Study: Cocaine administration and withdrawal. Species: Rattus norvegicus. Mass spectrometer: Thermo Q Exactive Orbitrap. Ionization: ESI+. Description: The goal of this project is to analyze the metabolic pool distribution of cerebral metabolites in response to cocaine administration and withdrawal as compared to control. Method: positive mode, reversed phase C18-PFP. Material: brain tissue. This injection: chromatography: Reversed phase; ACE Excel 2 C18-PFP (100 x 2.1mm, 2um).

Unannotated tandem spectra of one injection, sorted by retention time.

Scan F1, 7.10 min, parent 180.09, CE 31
163.07 : 100 / 133.11 : 74 / 134.14 : 71 /
162.09 : 66 / 150.98 : 46 / 152.08 : 32 /
161.20 : 20 / 135.18 : 20 / 132.16 : 10 /
105.13 : 4 / 147.01 : 4 / 137.16 : 4 /
145.16 : 4 / 144.38 : 3 / 112.18 : 3 /
138.20 : 3 / 153.15 : 3 / 165.24 : 2 /
149.03 : 2 / 119.16 : 2 / 123.17 : 2 /
136.12 : 2

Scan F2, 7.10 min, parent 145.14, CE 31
127.11 : 100 / 85.10 : 61 / 99.07 : 21 /
86.19 : 4 / 101.93 : 4 / 103.11 : 3 /
98.20 : 2 / 128.16 : 1

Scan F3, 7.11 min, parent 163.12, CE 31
107.01 : 100 / 145.08 : 32 / 145.96 : 31 /
89.08 : 29 / 117.13 : 24 / 131.96 : 11 /
133.99 : 8 / 144.02 : 8 / 135.05 : 8 /
119.01 : 8 / 101.16 : 7 / 105.05 : 6 /
147.06 : 6 / 131.03 : 6 / 136.12 : 4 /
121.14 : 4 / 127.14 : 3 / 118.08 : 3 /
103.17 : 2 / 116.04 : 2 / 149.10 : 2 /
91.10 : 2

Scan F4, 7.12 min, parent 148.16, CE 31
130.06 : 100 / 102.10 : 49 / 129.10 : 45 /
101.08 : 11 / 121.12 : 6 / 88.11 : 5 /
131.15 : 5 / 105.13 : 1 / 119.02 : 1 /
120.09 : 1

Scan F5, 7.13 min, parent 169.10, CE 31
151.08 : 100 / 141.14 : 52 / 123.15 : 15 /
150.19 : 15 / 109.13 : 10 / 107.11 : 8 /
140.07 : 6 / 152.16 : 6 / 126.16 : 3 /
124.16 : 3 / 122.24 : 3 / 125.13 : 2 /
133.19 : 2 / 127.14 : 2 / 95.12 : 1 /
137.15 : 1 / 153.09 : 1 / 111.19 : 1

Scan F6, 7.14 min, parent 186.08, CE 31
170.12 : 100 / 169.23 : 57 / 167.06 : 48 /
110.08 : 38 / 168.22 : 27 / 142.96 : 23 /
157.09 : 13 / 120.06 : 13 / 104.10 : 12 /
139.10 : 10 / 95.08 : 9 / 123.12 : 9 /
151.17 : 8 / 77.13 : 7 / 140.22 : 7 /
111.12 : 5 / 149.23 : 5 / 158.13 : 5 /
126.10 : 4 / 146.03 : 4 / 138.15 : 3 /
100.09 : 3

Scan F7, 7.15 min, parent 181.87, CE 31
134.12 : 100 / 133.17 : 47 / 135.12 : 38 /
163.97 : 31 / 163.22 : 15 / 154.17 : 10 /
136.11 : 4 / 162.05 : 3 / 165.05 : 3 /
153.10 : 3 / 139.16 : 2 / 149.06 : 2 /
140.16 : 1 / 123.17 : 1 / 161.06 : 1 /
114.20 : 1

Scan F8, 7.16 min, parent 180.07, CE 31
163.15 : 100 / 133.10 : 74 / 134.15 : 73 /
162.08 : 53 / 150.91 : 40 / 152.06 : 30 /
161.31 : 24 / 135.11 : 21 / 132.11 : 10 /
105.17 : 5 / 145.00 : 5 / 137.22 : 4 /
138.17 : 4 / 146.94 : 4 / 165.20 : 3 /
153.10 : 3 / 123.10 : 3 / 136.12 : 3 /
120.06 : 3 / 148.05 : 2 / 112.07 : 2 /
121.18 : 2

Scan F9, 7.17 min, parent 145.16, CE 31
127.04 : 100 / 85.14 : 67 / 99.00 : 24 /
86.11 : 5 / 103.16 : 4 / 101.97 : 3 /
128.08 : 2 / 117.10 : 1

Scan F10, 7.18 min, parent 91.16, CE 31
73.13 : 100 / 75.14 : 2 / 59.00 : 1

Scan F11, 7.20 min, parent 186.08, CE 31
170.02 : 100 / 167.07 : 48 / 169.13 : 44 /
110.09 : 38 / 168.26 : 29 / 143.00 : 21 /
120.00 : 14 / 104.13 : 11 / 123.17 : 10 /
95.12 : 10 / 157.11 : 10 / 139.14 : 9 /
151.17 : 7 / 140.12 : 6 / 77.08 : 6 /
158.14 : 5 / 111.20 : 5 / 145.92 : 4 /
149.08 : 4 / 138.21 : 3 / 125.08 : 3 /
141.07 : 3

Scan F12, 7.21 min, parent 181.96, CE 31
134.14 : 100 / 133.11 : 44 / 135.20 : 40 /
163.99 : 38 / 163.23 : 11 / 154.17 : 11 /
136.12 : 6 / 153.10 : 4 / 162.00 : 3 /
160.97 : 2 / 165.10 : 2 / 105.12 : 2 /
140.13 : 2 / 123.11 : 1 / 138.16 : 1 /
149.04 : 1 / 121.07 : 1

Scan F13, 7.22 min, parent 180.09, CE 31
163.03 : 100 / 134.16 : 73 / 133.12 : 68 /
162.00 : 58 / 150.93 : 39 / 152.09 : 26 /
161.00 : 14 / 135.11 : 14 / 132.18 : 8 /
145.14 : 5 / 105.12 : 5 / 137.07 : 4 /
153.04 : 4 / 138.23 : 3 / 121.05 : 3 /
165.16 : 3 / 146.92 : 3 / 123.11 : 3 /
144.22 : 2 / 119.05 : 2 / 109.13 : 2 /
148.07 : 2

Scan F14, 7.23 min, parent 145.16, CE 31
127.04 : 100 / 85.12 : 69 / 99.11 : 20 /
86.22 : 4 / 103.11 : 4 / 102.05 : 3 /
98.32 : 3 / 117.07 : 1

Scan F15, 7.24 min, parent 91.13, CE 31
73.20 : 100 / 72.33 : 10

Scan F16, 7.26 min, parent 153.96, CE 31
135.97 : 100 / 135.07 : 38 / 109.22 : 15 /
95.10 : 10 / 107.15 : 8 / 125.08 : 7 /
121.12 : 6 / 93.19 : 5 / 126.14 : 4 /
97.14 : 3 / 137.14 : 3 / 108.12 : 2 /
111.23 : 2 / 81.12 : 2 / 110.27 : 2 /
70.97 : 2 / 83.20 : 1

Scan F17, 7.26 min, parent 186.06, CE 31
170.02 : 100 / 167.08 : 46 / 110.15 : 36 /
169.14 : 34 / 168.21 : 28 / 142.91 : 20 /
120.11 : 13 / 157.07 : 13 / 104.12 : 12 /
123.20 : 11 / 95.03 : 9 / 139.15 : 9 /
77.07 : 8 / 151.17 : 6 / 140.14 : 6 /
141.18 : 4 / 111.11 : 4 / 125.06 : 3 /
149.17 : 3 / 158.22 : 3 / 150.21 : 2 /
144.06 : 2

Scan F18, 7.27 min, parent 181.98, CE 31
134.14 : 100 / 133.16 : 49 / 135.12 : 42 /
163.97 : 40 / 163.29 : 17 / 154.07 : 10 /
136.21 : 7 / 162.04 : 3 / 153.06 : 3 /
105.13 : 2 / 165.09 : 2 / 123.10 : 2 /
140.10 : 2 / 160.88 : 2 / 138.13 : 2 /
120.97 : 2 / 139.12 : 1 / 149.12 : 1

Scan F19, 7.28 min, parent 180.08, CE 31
163.13 : 100 / 162.05 : 60 / 133.13 : 59 /
134.15 : 58 / 151.00 : 31 / 152.13 : 23 /
161.19 : 17 / 135.13 : 15 / 132.29 : 7 /
145.08 : 6 / 165.19 : 4 / 153.04 : 4 /
122.93 : 4 / 137.17 : 4 / 105.05 : 3 /
150.13 : 3 / 147.03 : 3 / 148.06 : 2 /
138.15 : 2 / 121.22 : 2 / 112.11 : 2 /
144.22 : 2

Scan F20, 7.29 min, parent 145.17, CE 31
127.03 : 100 / 85.12 : 80 / 99.08 : 20 /
86.20 : 5 / 103.17 : 5 / 101.96 : 3 /
98.18 : 2 / 128.12 : 2

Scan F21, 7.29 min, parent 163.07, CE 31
107.13 : 100 / 145.96 : 34 / 89.09 : 29 /
145.11 : 26 / 117.04 : 17 / 143.99 : 10 /
131.96 : 9 / 101.17 : 7 / 119.08 : 7 /
147.15 : 6 / 135.08 : 5 / 134.04 : 4 /
121.10 : 3 / 131.07 : 3 / 136.01 : 3 /
127.02 : 3 / 105.17 : 3 / 118.02 : 2 /
148.96 : 2 / 116.21 : 2 / 103.14 : 2 /
91.07 : 2

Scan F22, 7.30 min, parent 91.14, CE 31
73.09 : 100 / 91.13 : 2 / 72.09 : 2 /
75.12 : 1

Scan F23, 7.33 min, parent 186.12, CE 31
170.01 : 100 / 167.08 : 34 / 169.06 : 32 /
110.09 : 30 / 168.26 : 25 / 142.87 : 18 /
120.11 : 12 / 123.11 : 11 / 104.12 : 11 /
95.07 : 9 / 139.17 : 9 / 157.08 : 7 /
77.08 : 7 / 151.07 : 6 / 140.17 : 4 /
149.22 : 3 / 111.20 : 3 / 158.20 : 3 /
146.08 : 2 / 141.10 : 2 / 97.11 : 2 /
138.21 : 2

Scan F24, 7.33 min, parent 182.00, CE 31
134.13 : 100 / 133.15 : 57 / 135.14 : 42 /
163.98 : 41 / 163.26 : 13 / 154.12 : 10 /
136.09 : 5 / 164.96 : 4 / 162.12 : 4 /
153.09 : 3 / 123.07 : 2 / 105.13 : 2 /
160.99 : 2 / 140.11 : 2 / 121.27 : 1 /
149.07 : 1 / 139.10 : 1

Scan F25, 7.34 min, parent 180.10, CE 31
163.14 : 100 / 134.14 : 67 / 133.16 : 59 /
162.04 : 53 / 150.94 : 27 / 152.20 : 22 /
161.22 : 14 / 135.19 : 12 / 132.31 : 7 /
145.07 : 4 / 137.06 : 3 / 138.07 : 3 /
105.07 : 3 / 121.21 : 2 / 165.25 : 2 /
120.27 : 2 / 123.07 : 2 / 153.08 : 2 /
148.09 : 2 / 164.31 : 2 / 112.19 : 1 /
107.24 : 1

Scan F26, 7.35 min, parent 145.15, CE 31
127.04 : 100 / 85.11 : 84 / 99.11 : 19 /
86.13 : 5 / 103.16 : 5 / 102.01 : 3 /
98.10 : 2 / 128.14 : 1

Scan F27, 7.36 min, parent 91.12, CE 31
73.11 : 100 / 75.16 : 1

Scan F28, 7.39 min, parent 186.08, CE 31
170.03 : 100 / 167.12 : 39 / 169.10 : 38 /
110.09 : 30 / 168.27 : 23 / 142.92 : 18 /
120.10 : 12 / 104.14 : 11 / 157.07 : 10 /
123.13 : 8 / 95.13 : 8 / 139.22 : 7 /
151.13 : 7 / 77.13 : 6 / 140.23 : 6 /
149.24 : 4 / 111.16 : 4 / 125.14 : 3 /
158.18 : 3 / 126.13 : 3 / 138.30 : 2 /
144.18 : 2

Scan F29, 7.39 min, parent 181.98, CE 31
134.13 : 100 / 133.09 : 46 / 135.10 : 42 /
163.99 : 31 / 163.21 : 13 / 154.14 : 9 /
136.11 : 6 / 153.09 : 3 / 161.98 : 3 /
165.13 : 2 / 105.08 : 2 / 161.04 : 2 /
139.07 : 2 / 123.15 : 2 / 140.05 : 2 /
121.26 : 1 / 149.01 : 1 / 138.17 : 1

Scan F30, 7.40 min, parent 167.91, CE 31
149.99 : 100 / 149.09 : 61 / 121.15 : 51 /
139.10 : 32 / 151.13 : 32 / 140.17 : 27 /
122.13 : 24 / 123.14 : 13 / 107.19 : 13 /
105.13 : 11 / 125.20 : 10 / 124.17 : 9 /
126.16 : 9 / 109.13 : 6 / 131.05 : 4 /
135.01 : 4 / 132.13 : 4 / 97.15 : 3 /
95.19 : 3 / 111.24 : 3 / 81.18 : 3 /
130.12 : 3

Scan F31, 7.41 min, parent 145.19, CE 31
127.08 : 100 / 85.11 : 96 / 99.10 : 18 /
86.09 : 6 / 103.17 : 6 / 126.17 : 2 /
102.01 : 2 / 128.03 : 2 / 98.15 : 1 /
117.08 : 1

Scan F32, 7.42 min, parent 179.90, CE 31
163.09 : 100 / 161.99 : 83 / 133.08 : 64 /
150.98 : 61 / 152.13 : 49 / 161.06 : 27 /
134.14 : 23 / 132.10 : 9 / 147.01 : 9 /
105.15 : 9 / 145.10 : 8 / 123.02 : 6 /
138.19 : 6 / 135.25 : 6 / 148.16 : 4 /
121.21 : 4 / 149.93 : 4 / 148.92 : 3 /
165.08 : 3 / 137.10 : 3 / 144.10 : 3 /
112.04 : 3

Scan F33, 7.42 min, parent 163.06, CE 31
107.08 : 100 / 89.09 : 30 / 145.07 : 22 /
117.07 : 19 / 132.09 : 15 / 146.04 : 15 /
144.05 : 10 / 134.03 : 9 / 131.08 : 8 /
101.03 : 7 / 147.10 : 6 / 135.03 : 6 /
119.03 : 5 / 118.07 : 3 / 127.11 : 3 /
121.17 : 3 / 105.10 : 3 / 116.18 : 2 /
103.05 : 2 / 136.09 : 2 / 130.07 : 2 /
149.10 : 2

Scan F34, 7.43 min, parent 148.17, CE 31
130.10 : 100 / 102.11 : 42 / 129.07 : 41 /
101.10 : 10 / 121.12 : 8 / 131.09 : 7 /
88.15 : 5 / 105.08 : 1 / 120.11 : 1 /
119.14 : 1 / 87.19 : 1

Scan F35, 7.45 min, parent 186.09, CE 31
170.02 : 100 / 167.09 : 40 / 110.08 : 34 /
169.07 : 33 / 168.23 : 29 / 142.91 : 18 /
120.09 : 11 / 104.05 : 11 / 123.22 : 10 /
139.16 : 10 / 157.11 : 10 / 95.04 : 8 /
77.02 : 7 / 140.23 : 5 / 151.17 : 5 /
111.14 : 4 / 158.20 : 4 / 138.26 : 3 /
153.07 : 3 / 126.09 : 3 / 144.02 : 3 /
149.14 : 2

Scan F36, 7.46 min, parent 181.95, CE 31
134.15 : 100 / 133.15 : 54 / 135.14 : 40 /
163.99 : 28 / 163.09 : 11 / 154.14 : 11 /
136.09 : 5 / 153.09 : 4 / 165.08 : 4 /
161.98 : 3 / 149.00 : 3 / 105.09 : 3 /
123.09 : 2 / 160.92 : 2 / 121.22 : 2 /
139.14 : 2 / 140.08 : 1 / 138.17 : 1 /
150.03 : 1 / 114.11 : 1 / 122.42 : 1

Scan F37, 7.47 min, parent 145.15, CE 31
85.14 : 100 / 127.08 : 85 / 99.17 : 15 /
86.16 : 6 / 103.14 : 5 / 126.10 : 2 /
101.98 : 2 / 98.28 : 1 / 128.13 : 1

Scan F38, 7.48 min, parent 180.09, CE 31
163.06 : 100 / 134.13 : 63 / 133.11 : 61 /
162.08 : 57 / 151.00 : 32 / 152.11 : 29 /
160.96 : 17 / 135.13 : 15 / 132.13 : 7 /
145.11 : 5 / 105.13 : 5 / 137.14 : 4 /
146.93 : 4 / 148.21 : 3 / 150.10 : 3 /
165.14 : 2 / 112.22 : 2 / 153.12 : 2 /
144.11 : 2 / 138.17 : 2 / 149.09 : 2 /
121.20 : 2

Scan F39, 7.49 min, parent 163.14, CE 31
107.13 : 100 / 131.99 : 35 / 89.09 : 27 /
134.00 : 26 / 146.00 : 25 / 145.10 : 24 /
117.07 : 20 / 117.96 : 11 / 131.17 : 9 /
147.08 : 8 / 101.11 : 7 / 119.08 : 7 /
105.17 : 7 / 135.03 : 7 / 144.14 : 6 /
121.17 : 4 / 133.38 : 3 / 136.08 : 3 /
149.09 : 3 / 127.03 : 3 / 116.07 : 2 /
103.11 : 2

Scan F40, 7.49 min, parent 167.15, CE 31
121.10 : 100 / 149.07 : 81 / 120.07 : 40 /
139.10 : 29 / 148.29 : 26 / 138.10 : 18 /
150.17 : 17 / 107.18 : 14 / 123.10 : 13 /
134.97 : 13 / 125.16 : 11 / 124.10 : 10 /
140.16 : 9 / 105.17 : 8 / 131.19 : 8 /
109.12 : 6 / 136.14 : 6 / 111.24 : 6 /
95.15 : 4 / 130.26 : 4 / 137.10 : 4 /
122.14 : 4
